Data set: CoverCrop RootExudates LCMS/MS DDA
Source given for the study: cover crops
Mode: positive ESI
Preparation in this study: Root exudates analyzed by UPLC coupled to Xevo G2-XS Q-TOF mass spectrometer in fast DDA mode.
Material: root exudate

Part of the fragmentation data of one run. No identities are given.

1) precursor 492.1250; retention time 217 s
124.038/31; 152.057/19; 163.037/22; 180.068/49; 181.088/25; 183.070/18; 207.065/100; 207.080/29; 210.079/20; 212.129/28; 221.102/19; 225.075/23; 226.108/31; 268.083/54; 276.087/27; 309.180/23; 312.189/27; 318.156/54; 324.100/38; 432.234/25; 433.154/21; 458.247/28

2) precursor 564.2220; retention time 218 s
150.097/6; 195.066/38; 196.071/12; 204.143/6; 222.145/6; 222.165/8; 279.132/6; 287.147/5; 298.105/6; 355.143/7; 366.191/100; 366.215/19; 373.155/5; 375.078/7; 391.151/7; 505.168/6; 506.337/6; 518.155/9; 520.377/11; 529.306/8; 547.193/9; 564.222/21

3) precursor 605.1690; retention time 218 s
72.084/33; 91.058/35; 136.085/84; 176.108/37; 180.044/44; 217.085/33; 261.134/34; 303.138/37; 319.001/54; 328.122/34; 372.112/41; 418.882/100; 430.235/34; 443.128/34; 444.135/55; 445.277/41; 475.201/45; 548.358/40; 570.289/39; 588.261/89; 596.821/85; 597.818/57

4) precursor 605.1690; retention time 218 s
104.111/26; 176.133/23; 177.062/21; 201.018/28; 206.137/30; 219.143/26; 239.076/21; 287.096/21; 294.136/51; 319.152/23; 385.057/23; 417.166/24; 443.136/53; 444.142/67; 457.235/33; 487.447/30; 518.221/21; 542.233/100; 549.266/21; 553.701/41; 569.301/32; 605.163/79

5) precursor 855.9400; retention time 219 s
104.109/5; 163.063/2; 279.186/2; 440.035/2; 440.149/2; 452.112/2; 462.258/2; 512.686/9; 534.105/3; 536.704/2; 555.093/5; 578.640/3; 600.220/3; 678.135/3; 685.138/4; 802.166/3; 810.196/2; 814.420/3; 835.389/6; 842.906/3; 842.962/5; 855.940/100

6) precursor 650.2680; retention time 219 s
116.067/6; 123.062/4; 211.102/5; 306.129/9; 325.203/6; 384.211/5; 392.184/7; 411.145/16; 411.160/7; 421.180/6; 429.141/6; 489.077/7; 489.168/5; 547.238/5; 570.160/5; 573.204/15; 590.752/8; 591.209/100; 592.220/19; 593.209/7; 606.297/10; 608.388/7

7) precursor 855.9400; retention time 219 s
243.150/10; 409.100/13; 419.204/14; 433.247/8; 514.441/13; 566.195/6; 568.179/8; 598.013/18; 612.215/9; 633.219/6; 637.295/9; 638.947/12; 691.375/16; 725.779/7; 755.396/8; 771.273/7; 796.400/6; 803.307/7; 838.351/9; 839.733/8; 842.455/17; 855.938/100

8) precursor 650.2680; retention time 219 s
68.055/10; 127.092/11; 168.079/9; 173.131/7; 205.120/7; 272.158/11; 295.129/9; 352.121/6; 354.178/7; 406.226/7; 411.147/7; 426.164/9; 509.871/9; 534.203/14; 536.226/7; 573.207/8; 591.203/100; 591.220/28; 592.208/24; 592.230/15; 632.392/12; 644.977/9

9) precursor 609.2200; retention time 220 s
76.037/39; 117.082/54; 157.082/70; 176.127/43; 219.116/60; 224.025/40; 276.124/57; 351.128/52; 356.134/52; 377.173/51; 378.137/59; 409.185/68; 464.180/63; 489.230/43; 503.183/48; 524.664/67; 526.305/65; 526.952/48; 571.223/100; 582.378/54; 591.277/40; 592.211/50

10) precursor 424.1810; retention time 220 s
72.048/50; 116.073/41; 120.081/45; 120.089/100; 133.068/47; 149.027/72; 156.081/48; 172.106/42; 213.044/61; 223.143/44; 230.087/42; 252.201/60; 267.141/37; 270.115/49; 284.943/43; 297.173/58; 304.217/64; 316.149/80; 368.170/37; 381.118/41; 390.240/41; 406.124/39

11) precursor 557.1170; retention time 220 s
91.059/5; 121.102/4; 127.046/4; 146.057/5; 175.118/8; 184.073/5; 192.051/100; 193.058/6; 231.091/6; 255.068/5; 282.070/5; 349.228/4; 382.117/5; 387.123/5; 413.098/6; 441.187/7; 442.262/5; 469.275/5; 481.072/6; 490.147/5; 516.146/9; 540.225/6

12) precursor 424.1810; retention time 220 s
113.071/53; 128.048/34; 137.106/41; 141.055/35; 157.046/48; 162.040/44; 172.109/96; 172.120/45; 179.082/46; 213.050/87; 221.047/73; 225.120/77; 230.149/35; 283.137/33; 293.195/42; 312.233/77; 316.150/57; 318.217/42; 326.254/35; 389.197/33; 408.202/100; 415.784/67
